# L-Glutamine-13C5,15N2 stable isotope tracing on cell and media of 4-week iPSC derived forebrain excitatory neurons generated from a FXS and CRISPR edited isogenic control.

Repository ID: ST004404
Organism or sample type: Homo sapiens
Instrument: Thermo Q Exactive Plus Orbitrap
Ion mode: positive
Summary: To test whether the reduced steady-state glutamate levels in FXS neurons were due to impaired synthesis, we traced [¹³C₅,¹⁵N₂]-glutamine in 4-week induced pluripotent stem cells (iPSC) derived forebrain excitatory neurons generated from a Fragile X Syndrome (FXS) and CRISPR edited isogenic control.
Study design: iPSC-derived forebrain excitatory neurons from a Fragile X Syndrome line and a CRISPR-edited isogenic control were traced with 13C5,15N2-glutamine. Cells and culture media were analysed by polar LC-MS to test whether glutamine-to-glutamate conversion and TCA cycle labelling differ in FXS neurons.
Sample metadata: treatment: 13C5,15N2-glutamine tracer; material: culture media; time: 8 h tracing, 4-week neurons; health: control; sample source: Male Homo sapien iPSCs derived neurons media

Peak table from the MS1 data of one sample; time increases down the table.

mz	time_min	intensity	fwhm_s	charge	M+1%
198.053	2.73	5.6e4	12	-	-
222.053	2.73	5.5e4	10	-	-
209.154	2.73	5.4e4	59	-	-
159.149	2.73	4.8e4	7	-	-
332.331	2.78	4.2e5	27	1	25
242.284	2.78	4.1e5	30	1	18
163.098	2.78	1.3e5	172	-	-
139.089	2.78	5.7e4	10	-	-
436.342	2.78	4.6e4	13	-	-
207.124	2.78	3.9e4	10	-	-
73.077	2.80	7.2e5	84	-	-
115.123	2.80	4.9e5	55	-	-
138.091	2.80	3.7e5	32	-	-
305.136	2.80	3.3e5	9	-	-
125.082	2.80	2.1e5	283	-	-
85.077	2.80	2.0e5	159	-	-
168.069	2.80	6.6e4	33	-	-
103.087	2.80	6.4e4	103	-	-
173.079	2.80	5.7e4	16	-	-
184.097	2.80	5.0e4	16	-	-
133.076	2.80	4.5e4	10	-	-
127.123	2.80	4.1e4	13	-	-
185.129	2.80	3.8e4	7	-	-
97.077	2.83	6.2e5	52	1	8
181.097	2.83	5.2e4	14	-	-
175.058	2.83	5.1e4	22	-	-
205.108	2.83	3.9e4	6	-	-
190.050	2.85	8.6e4	54	-	-
398.232	2.85	6.8e4	129	-	-
236.164	2.85	5.6e4	88	-	-
103.132	2.85	5.2e4	32	-	-
137.107	2.85	4.8e4	35	-	-
150.055	2.88	6.0e4	28	-	-
178.108	2.88	4.5e4	7	-	-
531.407	2.88	4.0e4	10	-	-
168.123	2.90	1.8e5	30	-	-
82.066	2.90	8.0e4	162	-	-
99.067	2.90	5.4e4	72	-	-
96.056	2.90	4.7e4	28	-	-
212.165	2.90	4.4e4	33	-	-
132.081	2.90	4.1e4	10	-	-
149.082	2.92	1.2e5	72	-	-
709.514	2.92	5.0e4	17	-	-
234.149	2.92	4.7e4	19	-	-
162.103	2.92	4.3e4	7	-	-
225.196	2.92	3.7e4	6	-	-
206.139	2.95	3.9e5	51	-	-
560.471	2.95	4.3e4	16	-	-
286.238	2.95	4.0e4	16	-	-
98.061	2.97	1.6e5	98	-	-
161.071	2.97	9.5e4	17	-	-
223.169	2.97	4.9e4	25	-	-
121.076	2.97	4.8e4	19	-	-
136.112	2.97	3.7e4	10	-	-
98.072	3.00	7.1e5	133	-	-
157.170	3.00	6.3e5	27	-	-
298.097	3.00	3.9e5	30	-	-
136.087	3.00	2.2e5	165	-	-
138.103	3.00	7.5e4	68	-	-
71.074	3.00	7.1e4	39	-	-
156.113	3.00	6.5e4	20	-	-
343.307	3.00	5.7e4	113	-	-
173.129	3.00	4.8e4	52	-	-
191.093	3.00	4.5e4	35	-	-
156.150	3.00	4.4e4	14	-	-
164.107	3.00	4.1e4	16	-	-
132.066	3.00	3.7e4	10	-	-
336.310	3.00	3.6e4	12	-	-
214.217	3.00	3.1e4	12	-	-
112.087	3.02	5.8e5	62	-	-
137.082	3.02	1.8e5	180	-	-
224.114	3.02	1.8e5	22	-	-
144.066	3.02	1.8e5	183	-	-
304.300	3.02	1.1e5	25	-	-
181.108	3.02	1.1e5	32	-	-
151.087	3.02	7.8e4	159	-	-
153.077	3.02	7.3e4	133	-	-
234.185	3.02	6.2e4	123	-	-
240.143	3.02	5.2e4	42	-	-
146.118	3.02	5.1e4	12	-	-
105.074	3.02	4.5e4	22	-	-
154.072	3.02	4.1e4	14	-	-
91.095	3.02	4.0e4	58	-	-
196.097	3.02	3.8e4	17	-	-
131.118	3.05	6.4e5	84	-	-
174.055	3.05	3.4e5	39	-	-
355.063	3.05	1.6e5	20	-	-
124.040	3.05	6.2e4	146	-	-
228.146	3.05	6.0e4	65	-	-
135.067	3.05	5.9e4	133	-	-
146.060	3.05	5.9e4	23	-	-
85.040	3.05	5.3e4	39	-	-
339.264	3.05	5.3e4	38	-	-
444.065	3.05	4.6e4	19	-	-
142.061	3.05	4.3e4	7	-	-
297.243	3.05	3.9e4	10	-	-
195.088	3.05	3.7e4	17	-	-
99.056	3.07	2.9e5	195	-	-
96.045	3.07	1.2e5	182	-	-
182.093	3.07	7.2e4	107	-	-
